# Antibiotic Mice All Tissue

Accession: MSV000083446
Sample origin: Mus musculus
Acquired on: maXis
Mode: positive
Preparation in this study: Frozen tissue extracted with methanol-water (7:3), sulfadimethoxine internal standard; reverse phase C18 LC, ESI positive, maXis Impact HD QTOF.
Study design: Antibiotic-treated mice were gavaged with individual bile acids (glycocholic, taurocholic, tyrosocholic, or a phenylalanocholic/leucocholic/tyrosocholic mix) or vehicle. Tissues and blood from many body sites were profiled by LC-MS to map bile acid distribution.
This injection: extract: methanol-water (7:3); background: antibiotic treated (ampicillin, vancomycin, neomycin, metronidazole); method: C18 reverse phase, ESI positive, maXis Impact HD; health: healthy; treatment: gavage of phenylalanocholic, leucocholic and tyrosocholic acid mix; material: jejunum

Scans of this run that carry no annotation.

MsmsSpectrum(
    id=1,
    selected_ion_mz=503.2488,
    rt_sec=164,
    masses=[187.070, 244.093, 159.076, 189.124, 185.164, 187.107, 143.119, 199.073, 155.081, 186.089, 215.141, 201.121, 217.080, 213.086, 86.099, 213.160, 129.066, 245.098, 171.116, 132.100, 271.143, 229.127],
    heights=[100, 85, 45, 30, 29, 26, 23, 22, 21, 20, 20, 20, 20, 19, 19, 18, 15, 14, 14, 13, 12, 12]
)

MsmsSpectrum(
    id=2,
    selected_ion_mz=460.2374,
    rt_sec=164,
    masses=[203.123, 196.061, 158.101, 201.125, 213.087, 214.119, 171.076, 187.107, 230.077, 197.091, 231.111, 169.096, 129.104, 141.102, 195.076, 243.134, 116.070, 173.092, 202.087, 166.086, 199.106, 197.130],
    heights=[100, 95, 55, 54, 45, 43, 40, 39, 36, 36, 35, 32, 32, 32, 32, 26, 26, 25, 25, 25, 24, 23]
)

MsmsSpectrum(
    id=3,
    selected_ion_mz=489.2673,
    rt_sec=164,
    masses=[147.076, 201.125, 130.050, 129.103, 202.084, 171.112, 228.133, 175.109, 215.137, 201.087, 145.062, 229.118, 102.054, 159.074, 197.129, 187.111, 229.153, 213.094, 184.071, 118.086, 243.135, 232.126],
    heights=[100, 47, 43, 39, 38, 37, 37, 36, 34, 33, 29, 27, 27, 27, 26, 26, 25, 25, 24, 24, 24, 24]
)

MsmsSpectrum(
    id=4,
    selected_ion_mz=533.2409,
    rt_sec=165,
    masses=[189.086, 171.077, 143.083, 187.109, 169.098, 141.103, 197.128, 161.091, 213.087, 196.062, 227.101, 187.141, 159.079, 284.161, 86.097, 171.114, 240.136, 187.072, 318.147, 228.136, 230.116, 287.099],
    heights=[100, 84, 71, 60, 56, 54, 53, 50, 47, 46, 46, 45, 42, 41, 39, 37, 36, 36, 36, 35, 33, 32]
)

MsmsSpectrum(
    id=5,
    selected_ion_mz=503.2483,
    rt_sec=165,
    masses=[187.073, 244.093, 243.132, 189.126, 130.051, 143.119, 245.113, 173.093, 129.065, 159.078, 86.096, 185.127, 185.093, 185.164, 147.076, 213.086, 197.130, 136.062, 169.096, 136.080, 173.127, 171.114],
    heights=[100, 66, 36, 34, 34, 33, 32, 32, 30, 30, 29, 28, 28, 28, 26, 25, 25, 25, 24, 23, 23, 23]
)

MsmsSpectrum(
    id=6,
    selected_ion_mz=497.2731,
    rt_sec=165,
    masses=[212.102, 143.118, 230.113, 136.075, 196.059, 213.088, 169.095, 184.107, 157.135, 245.112, 187.103, 116.069, 155.083, 183.110, 171.116, 167.084, 183.146, 120.081, 166.084, 141.103, 125.070, 185.093],
    heights=[100, 64, 59, 51, 48, 47, 34, 32, 30, 26, 24, 23, 23, 23, 23, 22, 21, 20, 20, 19, 19, 18]
)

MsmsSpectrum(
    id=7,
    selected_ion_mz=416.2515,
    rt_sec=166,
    masses=[171.113, 116.071, 185.167, 86.098, 129.104, 143.118, 201.124, 147.078, 187.107, 157.098, 229.157, 169.134, 130.049, 196.061, 110.072, 183.115, 102.056, 155.085, 173.131, 144.123, 166.087, 173.095],
    heights=[100, 60, 56, 55, 51, 46, 45, 42, 39, 37, 36, 33, 24, 23, 22, 21, 21, 21, 18, 17, 16, 16]
)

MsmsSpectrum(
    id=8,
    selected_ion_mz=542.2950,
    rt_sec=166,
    masses=[328.164, 257.125, 399.235, 257.162, 186.088, 300.167, 143.083, 285.158, 197.127, 116.071, 356.193, 382.212, 214.119, 169.134, 226.118, 427.229, 229.132, 328.200, 173.092, 283.142, 268.165, 212.101],
    heights=[100, 90, 62, 60, 57, 47, 47, 46, 44, 43, 43, 33, 32, 32, 31, 31, 30, 28, 28, 28, 27, 27]
)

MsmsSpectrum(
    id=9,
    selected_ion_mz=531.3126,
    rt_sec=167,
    masses=[218.114, 147.077, 201.124, 201.087, 183.113, 173.129, 130.050, 296.197, 187.108, 187.143, 215.139, 86.097, 203.121, 185.129, 229.093, 128.107, 213.088, 286.177, 189.088, 126.092, 197.129, 157.133],
    heights=[100, 88, 71, 64, 61, 54, 42, 39, 39, 32, 29, 28, 25, 16, 16, 16, 15, 14, 14, 13, 13, 12]
)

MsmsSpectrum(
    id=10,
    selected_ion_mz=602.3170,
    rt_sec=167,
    masses=[187.108, 284.160, 189.088, 228.133, 301.153, 136.075, 200.139, 267.097, 416.217, 245.114, 161.094, 284.128, 302.169, 86.098, 188.111, 171.079, 371.192, 143.083, 229.119, 152.056, 212.101, 285.166],
    heights=[100, 35, 25, 22, 17, 16, 15, 14, 14, 13, 11, 11, 11, 10, 10, 10, 10, 8, 7, 7, 6, 6]
)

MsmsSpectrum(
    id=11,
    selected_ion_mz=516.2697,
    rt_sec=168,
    masses=[187.108, 216.099, 105.066, 188.109, 217.119, 185.094, 197.127, 181.060, 86.096, 147.079, 254.151, 171.114, 116.071, 196.063, 217.086, 199.106, 199.074, 213.086, 143.119, 102.056, 157.136, 155.084],
    heights=[100, 49, 18, 15, 14, 12, 12, 11, 10, 9, 8, 8, 7, 7, 7, 7, 7, 6, 6, 6, 6, 6]
)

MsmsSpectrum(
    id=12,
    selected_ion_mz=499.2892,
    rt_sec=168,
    masses=[143.118, 171.113, 196.060, 214.120, 213.087, 171.077, 169.098, 195.077, 116.071, 270.182, 202.082, 230.113, 183.151, 211.144, 212.104, 186.124, 141.103, 197.090, 157.097, 215.130, 171.149, 186.091],
    heights=[100, 88, 78, 42, 39, 37, 33, 31, 30, 25, 25, 21, 18, 17, 16, 15, 12, 11, 10, 9, 9, 9]
)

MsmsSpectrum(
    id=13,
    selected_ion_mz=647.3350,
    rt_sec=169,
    masses=[187.108, 229.154, 186.087, 274.142, 227.103, 399.235, 171.112, 254.148, 185.095, 217.118, 244.130, 188.109, 243.112, 286.146, 215.136, 228.133, 275.148, 256.161, 212.102, 203.101, 400.222, 221.113],
    heights=[100, 42, 40, 39, 34, 30, 30, 28, 27, 25, 24, 23, 22, 22, 22, 21, 21, 21, 20, 20, 19, 19]
)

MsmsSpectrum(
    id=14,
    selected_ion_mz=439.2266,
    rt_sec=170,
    masses=[215.140, 143.118, 267.111, 227.103, 110.072, 356.145, 199.109, 354.169, 171.113, 396.150, 424.148, 213.123, 221.104, 216.142, 235.117, 352.199, 156.077, 249.097, 354.677, 190.098, 378.142, 397.148],
    heights=[100, 54, 38, 38, 37, 28, 28, 22, 21, 21, 17, 15, 15, 15, 14, 13, 12, 12, 12, 12, 10, 9]
)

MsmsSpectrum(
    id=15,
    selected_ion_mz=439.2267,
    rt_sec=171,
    masses=[215.140, 143.119, 110.072, 267.108, 171.112, 396.153, 352.199, 356.140, 221.102, 227.102, 424.145, 199.108, 235.117, 239.114, 354.177, 216.144, 156.077, 378.137, 334.187, 213.125, 116.071, 249.094],
    heights=[100, 49, 43, 35, 33, 24, 21, 21, 20, 20, 19, 18, 16, 14, 13, 13, 11, 10, 10, 9, 9, 8]
)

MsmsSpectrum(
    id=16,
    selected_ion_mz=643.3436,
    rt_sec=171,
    masses=[274.139, 175.119, 187.109, 228.100, 185.094, 229.156, 228.131, 370.210, 156.078, 147.076, 211.142, 226.120, 229.130, 183.148, 204.099, 313.182, 213.086, 227.102, 215.140, 201.119, 284.125, 301.149],
    heights=[100, 96, 91, 72, 63, 56, 55, 52, 51, 50, 50, 47, 41, 40, 40, 38, 38, 37, 36, 35, 34, 33]
)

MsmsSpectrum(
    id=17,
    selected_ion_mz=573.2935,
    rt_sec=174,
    masses=[215.139, 257.125, 216.143, 186.089, 217.082, 183.114, 229.130, 328.200, 258.130, 288.120, 356.194, 228.137, 285.157, 212.104, 157.097, 155.082, 173.091, 311.171, 185.091, 187.090, 245.112, 201.126],
    heights=[100, 33, 22, 22, 19, 15, 14, 13, 12, 11, 11, 9, 8, 8, 8, 8, 7, 7, 6, 6, 6, 6]
)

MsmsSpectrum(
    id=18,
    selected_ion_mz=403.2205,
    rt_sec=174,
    masses=[187.145, 86.098, 173.132, 201.125, 116.070, 197.132, 143.119, 128.107, 129.102, 183.109, 142.121, 95.061, 229.150, 175.111, 138.094, 129.066, 155.083, 87.100, 227.117, 203.134, 172.094, 136.077],
    heights=[100, 41, 27, 22, 21, 17, 16, 16, 16, 15, 13, 13, 12, 12, 12, 12, 12, 12, 11, 10, 10, 10]
)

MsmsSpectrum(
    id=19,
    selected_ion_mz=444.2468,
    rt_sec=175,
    masses=[216.097, 105.067, 181.061, 116.072, 215.142, 199.072, 164.035, 229.153, 141.103, 188.103, 198.083, 136.075, 169.133, 169.098, 295.128, 201.126, 101.074, 197.129, 159.081, 185.168, 84.046, 171.079],
    heights=[100, 95, 53, 49, 32, 29, 20, 18, 17, 17, 16, 14, 14, 13, 13, 12, 12, 12, 11, 11, 11, 11]
)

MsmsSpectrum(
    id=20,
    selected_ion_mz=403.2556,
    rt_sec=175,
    masses=[187.146, 201.123, 183.113, 173.131, 184.116, 187.117, 110.073, 86.095, 128.108, 129.105, 142.126, 197.124, 136.073, 143.115, 101.074, 144.121, 188.143, 226.122, 116.068, 147.114, 141.101, 147.079],
    heights=[100, 43, 37, 25, 25, 24, 24, 19, 19, 18, 18, 17, 17, 16, 16, 16, 15, 15, 15, 14, 14, 14]
)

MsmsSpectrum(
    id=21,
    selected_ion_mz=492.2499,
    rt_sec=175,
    masses=[207.114, 136.077, 254.151, 147.076, 187.147, 197.128, 235.108, 189.070, 130.050, 161.075, 201.123, 260.160, 142.124, 221.093, 113.074, 215.139, 159.079, 243.128, 255.151, 120.083, 249.159, 231.098],
    heights=[100, 90, 55, 44, 40, 38, 30, 25, 24, 21, 20, 20, 18, 16, 16, 14, 14, 13, 12, 12, 12, 11]
)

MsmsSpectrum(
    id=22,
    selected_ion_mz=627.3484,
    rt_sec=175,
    masses=[258.147, 169.099, 228.135, 212.105, 256.170, 259.151, 372.194, 370.211, 338.137, 141.104, 284.128, 143.083, 325.186, 355.161, 283.147, 229.153, 383.201, 185.092, 266.116, 187.109, 195.078, 327.171],
    heights=[100, 27, 21, 19, 19, 16, 15, 15, 12, 12, 11, 11, 10, 9, 9, 8, 8, 7, 7, 7, 7, 7]
)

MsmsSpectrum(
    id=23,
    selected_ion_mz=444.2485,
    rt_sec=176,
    masses=[136.077, 216.098, 171.151, 141.102, 169.099, 175.108, 105.068, 116.072, 199.147, 181.061, 86.097, 129.102, 143.120, 188.106, 118.086, 199.071, 102.056, 183.116, 197.129, 185.056, 173.130, 229.151],
    heights=[100, 81, 67, 66, 59, 58, 53, 50, 40, 38, 33, 28, 28, 27, 25, 24, 19, 18, 17, 17, 17, 15]
)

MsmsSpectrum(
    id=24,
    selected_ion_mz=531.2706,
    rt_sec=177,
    masses=[203.086, 175.090, 196.061, 127.088, 195.077, 213.087, 214.118, 230.114, 187.107, 302.151, 116.070, 136.077, 201.123, 215.139, 203.124, 171.075, 204.092, 169.096, 229.122, 176.092, 185.094, 186.121],
    heights=[100, 72, 48, 48, 42, 38, 26, 23, 20, 19, 17, 14, 14, 14, 14, 14, 12, 12, 11, 10, 10, 9]
)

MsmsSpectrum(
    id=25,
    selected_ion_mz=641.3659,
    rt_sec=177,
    masses=[183.150, 211.144, 385.248, 257.123, 239.116, 240.099, 146.092, 337.150, 310.213, 623.354, 253.126, 129.068, 386.252, 422.246, 156.077, 235.117, 128.080, 212.148, 450.236, 212.105, 175.107, 101.072],
    heights=[100, 70, 52, 44, 34, 30, 28, 16, 15, 13, 13, 12, 12, 11, 10, 10, 10, 9, 9, 9, 7, 7]
)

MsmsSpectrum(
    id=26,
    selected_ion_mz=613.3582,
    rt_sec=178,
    masses=[500.274, 183.149, 211.145, 197.130, 403.220, 501.280, 169.135, 308.198, 294.182, 613.361, 298.179, 395.236, 244.129, 126.055, 407.268, 207.099, 195.111, 379.272, 184.156, 201.124, 203.098, 212.149],
    heights=[100, 71, 64, 30, 27, 25, 23, 22, 19, 16, 15, 13, 12, 11, 11, 10, 10, 8, 8, 7, 6, 6]
)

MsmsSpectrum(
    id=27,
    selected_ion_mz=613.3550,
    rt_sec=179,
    masses=[500.274, 211.144, 183.149, 403.220, 169.133, 197.128, 501.276, 308.199, 240.097, 294.181, 613.360, 368.157, 257.126, 298.175, 207.099, 239.114, 367.171, 407.266, 126.056, 101.072, 385.185, 395.229],
    heights=[100, 82, 72, 35, 29, 28, 27, 26, 26, 24, 21, 20, 19, 17, 17, 14, 14, 13, 12, 12, 12, 11]
)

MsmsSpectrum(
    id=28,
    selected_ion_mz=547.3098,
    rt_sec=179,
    masses=[173.129, 201.124, 230.115, 231.096, 228.135, 213.088, 187.110, 248.122, 147.076, 229.120, 185.091, 217.117, 120.067, 329.184, 211.107, 171.115, 183.113, 136.076, 174.133, 286.142, 229.156, 117.104],
    heights=[100, 92, 54, 35, 31, 21, 20, 17, 15, 15, 15, 13, 13, 12, 11, 11, 11, 11, 10, 10, 9, 9]
)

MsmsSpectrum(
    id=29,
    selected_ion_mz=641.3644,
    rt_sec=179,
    masses=[183.149, 211.142, 253.128, 385.247, 156.077, 239.112, 235.118, 257.124, 215.139, 146.093, 337.154, 211.116, 623.365, 240.100, 136.075, 110.070, 212.102, 147.076, 208.112, 254.147, 310.212, 213.087],
    heights=[100, 75, 57, 53, 45, 39, 35, 34, 29, 25, 22, 22, 21, 20, 19, 17, 17, 17, 16, 15, 15, 15]
)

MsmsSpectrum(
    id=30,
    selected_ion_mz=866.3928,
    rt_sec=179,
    masses=[866.392, 245.185, 329.149, 409.208, 258.107, 240.099, 622.038, 458.183, 245.138, 228.130, 471.150, 538.280, 215.142, 331.165, 300.154, 203.106, 229.088, 229.156, 187.111, 262.139, 784.319, 244.127],
    heights=[100, 38, 32, 21, 19, 15, 15, 13, 12, 11, 10, 10, 10, 9, 9, 9, 9, 8, 8, 7, 7, 7]
)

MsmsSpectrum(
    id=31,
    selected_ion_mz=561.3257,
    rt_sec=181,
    masses=[173.129, 147.076, 201.125, 199.181, 248.124, 230.115, 171.114, 187.106, 86.098, 215.137, 213.088, 161.093, 286.143, 217.134, 200.108, 229.155, 187.073, 197.127, 187.141, 199.112, 201.087, 231.096],
    heights=[100, 60, 60, 59, 52, 39, 37, 33, 29, 29, 28, 28, 26, 22, 22, 22, 22, 19, 18, 18, 18, 18]
)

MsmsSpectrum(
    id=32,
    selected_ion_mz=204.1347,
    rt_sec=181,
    masses=[118.067, 115.055, 143.073, 117.059, 142.066, 130.065, 144.081, 132.082, 91.055, 84.084, 170.061, 146.062, 131.074, 116.052, 140.042, 119.074, 110.071, 105.070, 128.056, 141.063, 130.033, 112.090],
    heights=[100, 95, 82, 61, 46, 43, 38, 32, 31, 19, 18, 16, 11, 10, 9, 8, 7, 6, 6, 6, 5, 4]
)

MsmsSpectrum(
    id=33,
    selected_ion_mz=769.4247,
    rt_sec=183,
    masses=[513.305, 257.126, 183.151, 237.125, 211.148, 310.216, 265.118, 337.154, 450.238, 514.306, 201.088, 229.155, 451.185, 769.426, 422.237, 286.144, 146.092, 303.171, 751.428, 239.114, 532.248, 522.258],
    heights=[100, 60, 54, 53, 47, 46, 41, 31, 30, 29, 28, 28, 27, 27, 26, 25, 23, 22, 21, 20, 19, 18]
)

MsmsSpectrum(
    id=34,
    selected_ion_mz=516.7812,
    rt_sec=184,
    masses=[187.109, 216.098, 215.140, 226.118, 185.130, 183.148, 116.072, 230.115, 254.154, 358.196, 211.143, 197.127, 201.126, 498.259, 157.132, 400.221, 155.082, 173.128, 341.188, 382.211, 171.115, 300.157],
    heights=[100, 69, 56, 53, 42, 41, 39, 38, 32, 32, 31, 31, 29, 29, 27, 26, 26, 25, 24, 24, 23, 23]
)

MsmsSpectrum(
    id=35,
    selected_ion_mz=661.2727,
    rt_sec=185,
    masses=[388.102, 273.073, 231.062, 158.047, 201.125, 243.110, 229.117, 203.068, 501.186, 301.150, 230.114, 473.195, 242.148, 215.141, 212.103, 130.051, 244.098, 187.109, 286.137, 389.103, 276.157, 229.156],
    heights=[100, 87, 68, 64, 47, 40, 37, 34, 30, 29, 27, 26, 26, 25, 24, 24, 23, 21, 20, 20, 20, 19]
)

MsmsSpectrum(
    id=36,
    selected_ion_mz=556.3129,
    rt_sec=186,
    masses=[187.109, 215.139, 230.113, 212.103, 228.136, 169.100, 143.082, 258.148, 197.128, 169.133, 211.144, 199.112, 195.077, 200.136, 141.104, 183.150, 214.117, 133.059, 86.096, 256.165, 155.083, 213.089],
    heights=[100, 49, 34, 31, 29, 25, 24, 23, 23, 22, 22, 21, 19, 18, 18, 18, 17, 16, 16, 15, 15, 14]
)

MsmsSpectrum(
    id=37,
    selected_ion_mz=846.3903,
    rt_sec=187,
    masses=[658.270, 846.393, 771.363, 587.236, 229.158, 245.077, 344.147, 602.325, 428.218, 244.094, 315.136, 659.273, 258.109, 458.189, 630.284, 343.164, 279.132, 232.144, 401.166, 588.249, 772.382, 430.157],
    heights=[100, 71, 69, 59, 54, 41, 37, 36, 34, 30, 30, 29, 25, 25, 23, 22, 19, 18, 18, 17, 17, 16]
)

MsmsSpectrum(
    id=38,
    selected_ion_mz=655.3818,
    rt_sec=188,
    masses=[257.125, 370.213, 353.184, 240.100, 352.199, 187.110, 469.277, 451.265, 325.189, 239.114, 452.254, 371.208, 212.105, 423.275, 258.130, 424.258, 229.120, 229.154, 101.071, 470.289, 228.132, 146.094],
    heights=[100, 67, 63, 53, 47, 46, 38, 38, 33, 27, 15, 13, 11, 11, 11, 11, 11, 10, 10, 9, 9, 9]
)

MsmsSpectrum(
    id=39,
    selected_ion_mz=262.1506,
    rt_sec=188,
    masses=[120.082, 103.055, 110.075, 121.081, 116.068, 130.101, 118.067, 104.055, 84.082, 115.086, 209.082, 137.075, 182.096, 209.035, 93.070, 119.077, 203.050, 97.076, 117.068, 167.085, 129.103, 154.067],
    heights=[100, 36, 11, 9, 7, 7, 6, 6, 5, 5, 5, 4, 4, 4, 4, 4, 4, 4, 3, 3, 3, 3]
)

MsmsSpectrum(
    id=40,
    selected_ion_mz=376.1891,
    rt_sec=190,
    masses=[243.088, 172.088, 216.078, 279.136, 244.091, 198.068, 200.084, 173.092, 136.078, 185.093, 280.136, 263.138, 376.185, 143.115, 359.136, 190.099, 98.060, 316.134, 343.134, 129.104, 116.074, 171.077],
    heights=[100, 36, 26, 19, 13, 10, 7, 6, 5, 4, 3, 3, 3, 2, 2, 2, 2, 2, 2, 2, 2, 2]
)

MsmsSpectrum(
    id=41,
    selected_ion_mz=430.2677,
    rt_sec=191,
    masses=[86.098, 199.183, 202.082, 157.058, 185.055, 204.098, 147.079, 183.114, 115.050, 183.151, 197.131, 174.087, 171.112, 201.130, 215.142, 227.177, 228.140, 229.153, 203.104, 256.136, 116.069, 129.103],
    heights=[100, 88, 42, 37, 34, 33, 33, 29, 26, 24, 23, 23, 22, 21, 19, 19, 19, 18, 18, 17, 16, 16]
)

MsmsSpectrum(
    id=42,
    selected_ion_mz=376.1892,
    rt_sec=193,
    masses=[279.134, 136.077, 243.091, 129.101, 147.114, 376.188, 140.077, 230.112, 116.071, 244.098, 195.114, 280.141, 189.126, 86.097, 130.086, 182.076, 233.129, 159.089, 159.114, 175.120, 258.138, 102.057],
    heights=[100, 43, 37, 25, 23, 22, 19, 19, 18, 18, 18, 17, 16, 15, 15, 15, 15, 14, 13, 13, 12, 11]
)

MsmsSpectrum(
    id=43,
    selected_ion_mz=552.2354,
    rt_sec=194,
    masses=[120.082, 263.104, 256.094, 159.078, 121.089, 274.105, 261.125, 235.115, 217.095, 227.102, 188.077, 210.086, 275.103, 136.078, 257.097, 320.128, 231.081, 264.106, 229.122, 103.056, 270.146, 114.060],
    heights=[100, 33, 20, 19, 17, 17, 11, 10, 10, 9, 9, 9, 8, 8, 8, 7, 7, 7, 6, 6, 6, 5]
)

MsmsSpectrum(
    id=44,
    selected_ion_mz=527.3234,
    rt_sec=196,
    masses=[183.151, 211.147, 229.155, 187.105, 231.100, 184.155, 215.141, 181.096, 203.105, 183.113, 208.112, 229.091, 201.122, 197.126, 169.134, 199.107, 136.079, 86.097, 245.109, 110.073, 413.240, 147.078],
    heights=[100, 76, 48, 23, 21, 20, 17, 16, 16, 15, 15, 15, 14, 14, 13, 12, 12, 12, 10, 10, 10, 10]
)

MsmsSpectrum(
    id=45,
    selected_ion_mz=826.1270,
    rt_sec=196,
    masses=[622.034, 188.072, 205.099, 623.039, 189.076, 146.059, 624.049, 206.100, 329.180, 213.119, 303.192, 232.140, 359.186, 621.947, 355.206, 357.187, 187.109, 229.155, 248.162, 480.182, 147.078, 434.213],
    heights=[100, 39, 20, 10, 5, 4, 3, 3, 2, 2, 2, 2, 2, 2, 2, 2, 2, 2, 2, 2, 2, 2]
)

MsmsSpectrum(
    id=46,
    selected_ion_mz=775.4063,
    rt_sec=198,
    masses=[431.179, 413.169, 342.131, 272.165, 360.143, 432.187, 414.170, 772.437, 670.312, 775.410, 771.434, 671.310, 240.135, 361.140, 544.261, 276.159, 385.178, 472.230, 300.165, 672.306, 204.089, 316.192],
    heights=[100, 99, 65, 39, 38, 37, 36, 32, 30, 27, 26, 26, 22, 21, 16, 15, 15, 14, 14, 13, 13, 13]
)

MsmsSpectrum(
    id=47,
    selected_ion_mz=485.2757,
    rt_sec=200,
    masses=[240.099, 239.115, 146.095, 257.124, 129.067, 212.104, 116.071, 128.083, 211.119, 195.078, 110.073, 136.076, 352.194, 370.208, 86.098, 167.084, 171.112, 229.128, 200.136, 226.120, 241.097, 183.112],
    heights=[100, 100, 68, 58, 50, 47, 39, 37, 34, 31, 28, 24, 23, 23, 21, 21, 20, 19, 17, 17, 17, 17]
)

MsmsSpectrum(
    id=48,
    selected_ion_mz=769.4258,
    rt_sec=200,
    masses=[513.308, 257.124, 265.120, 211.146, 237.123, 769.427, 450.237, 183.150, 310.176, 310.214, 239.115, 303.170, 514.318, 550.263, 566.335, 451.189, 157.097, 375.191, 422.242, 467.264, 522.257, 187.075],
    heights=[100, 88, 63, 60, 57, 56, 50, 47, 45, 43, 41, 38, 36, 34, 33, 32, 30, 24, 24, 24, 23, 22]
)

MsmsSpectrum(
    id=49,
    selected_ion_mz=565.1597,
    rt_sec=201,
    masses=[349.073, 379.085, 325.075, 409.096, 337.076, 295.060, 391.083, 307.065, 361.070, 469.115, 397.091, 451.110, 410.099, 433.094, 403.082, 421.096, 427.113, 380.090, 457.099, 392.082, 136.073, 405.095],
    heights=[100, 98, 92, 91, 75, 68, 59, 57, 42, 38, 37, 36, 36, 35, 35, 34, 31, 30, 27, 23, 22, 21]
)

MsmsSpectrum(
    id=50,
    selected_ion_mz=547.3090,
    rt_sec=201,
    masses=[173.129, 201.123, 230.114, 187.109, 231.099, 235.111, 228.137, 213.087, 202.124, 174.132, 229.118, 243.136, 155.085, 212.104, 112.077, 187.069, 129.104, 226.122, 216.098, 141.069, 185.094, 232.141],
    heights=[100, 93, 52, 42, 36, 23, 22, 21, 19, 17, 14, 13, 13, 13, 12, 11, 11, 10, 10, 10, 9, 9]
)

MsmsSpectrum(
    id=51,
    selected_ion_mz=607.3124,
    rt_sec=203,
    masses=[183.150, 136.077, 211.144, 316.187, 181.100, 292.131, 244.130, 184.152, 201.128, 314.172, 219.134, 226.123, 245.078, 86.094, 249.162, 187.072, 157.098, 258.104, 130.050, 229.120, 199.073, 216.098],
    heights=[100, 70, 51, 47, 33, 30, 17, 15, 15, 13, 13, 13, 12, 12, 12, 11, 10, 10, 10, 9, 9, 9]
)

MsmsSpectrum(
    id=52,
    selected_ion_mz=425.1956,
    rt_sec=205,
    masses=[112.078, 232.120, 196.097, 213.125, 214.109, 110.070, 177.055, 167.084, 142.089, 389.170, 84.081, 136.077, 263.144, 305.147, 224.091, 126.057, 166.084, 183.153, 208.076, 129.107, 216.144, 127.049],
    heights=[100, 36, 24, 18, 17, 16, 15, 15, 15, 14, 14, 13, 12, 11, 11, 11, 11, 11, 10, 10, 10, 9]
)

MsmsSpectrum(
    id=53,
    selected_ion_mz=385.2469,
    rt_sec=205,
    masses=[183.150, 156.079, 211.148, 213.164, 184.155, 129.100, 110.076, 270.118, 86.097, 185.165, 319.132, 226.088, 175.112, 129.068, 260.130, 257.084, 159.080, 203.095, 84.049, 237.122, 250.983, 296.131],
    heights=[100, 21, 20, 17, 15, 13, 12, 12, 12, 11, 11, 10, 9, 9, 8, 8, 8, 8, 8, 8, 8, 7]
)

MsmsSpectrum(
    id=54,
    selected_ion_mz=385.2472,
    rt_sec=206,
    masses=[183.150, 110.073, 211.144, 156.078, 84.048, 185.165, 221.091, 184.155, 86.100, 229.161, 101.076, 244.094, 120.082, 143.121, 116.070, 251.090, 120.056, 187.082, 171.073, 295.101, 136.076, 187.111],
    heights=[100, 38, 16, 13, 11, 11, 11, 9, 9, 8, 7, 7, 7, 6, 6, 6, 6, 5, 5, 5, 5, 5]
)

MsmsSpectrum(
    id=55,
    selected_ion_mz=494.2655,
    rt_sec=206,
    masses=[136.077, 207.113, 147.075, 130.050, 215.143, 235.111, 161.075, 142.127, 84.047, 201.125, 136.053, 137.083, 249.166, 216.098, 203.061, 260.158, 243.136, 187.133, 254.154, 126.056, 86.093, 197.131],
    heights=[100, 44, 38, 32, 17, 15, 13, 12, 11, 11, 10, 10, 10, 10, 9, 9, 9, 8, 8, 8, 8, 8]
)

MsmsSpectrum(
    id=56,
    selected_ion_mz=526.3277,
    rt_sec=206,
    masses=[413.239, 211.144, 183.151, 197.131, 169.135, 215.141, 316.188, 414.245, 295.128, 136.077, 195.086, 294.184, 212.145, 227.107, 317.189, 195.113, 308.193, 110.074, 216.140, 170.137, 312.164, 199.110],
    heights=[100, 73, 67, 57, 55, 49, 44, 28, 27, 25, 25, 22, 19, 17, 17, 15, 15, 13, 13, 13, 13, 13]
)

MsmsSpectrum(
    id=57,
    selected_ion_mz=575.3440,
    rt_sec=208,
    masses=[248.126, 215.140, 147.080, 187.144, 230.114, 231.100, 197.128, 310.212, 86.098, 201.124, 130.053, 229.154, 183.152, 213.087, 249.125, 170.053, 216.103, 573.314, 242.148, 118.089, 173.133, 215.107],
    heights=[100, 73, 47, 42, 28, 28, 24, 23, 23, 23, 20, 17, 15, 14, 14, 13, 13, 11, 11, 11, 11, 11]
)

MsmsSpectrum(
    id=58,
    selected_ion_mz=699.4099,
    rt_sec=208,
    masses=[316.189, 171.114, 384.220, 169.134, 311.170, 197.127, 270.183, 430.236, 214.121, 699.410, 341.185, 317.186, 413.205, 229.155, 199.144, 464.256, 385.223, 455.254, 215.133, 244.097, 312.180, 212.100],
    heights=[100, 34, 30, 29, 26, 25, 24, 21, 20, 18, 15, 15, 15, 14, 13, 13, 12, 12, 11, 10, 10, 9]
)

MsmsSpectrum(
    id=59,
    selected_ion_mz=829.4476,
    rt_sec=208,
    masses=[556.314, 643.345, 829.446, 329.180, 557.318, 216.099, 274.140, 457.248, 400.228, 528.322, 341.220, 539.307, 644.355, 501.272, 187.111, 614.355, 430.227, 615.365, 599.329, 625.326, 538.303, 188.111],
    heights=[100, 97, 91, 58, 58, 47, 41, 39, 39, 35, 32, 26, 25, 24, 24, 24, 19, 18, 16, 16, 15, 14]
)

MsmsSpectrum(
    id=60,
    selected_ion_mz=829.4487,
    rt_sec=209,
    masses=[187.111, 556.314, 829.444, 643.342, 216.099, 457.245, 274.142, 329.185, 400.231, 615.353, 557.319, 644.359, 439.228, 625.347, 428.253, 538.306, 341.185, 528.331, 626.333, 315.171, 458.246, 429.246],
    heights=[100, 93, 71, 71, 63, 58, 56, 49, 35, 33, 30, 27, 25, 24, 21, 19, 19, 19, 19, 18, 18, 16]
)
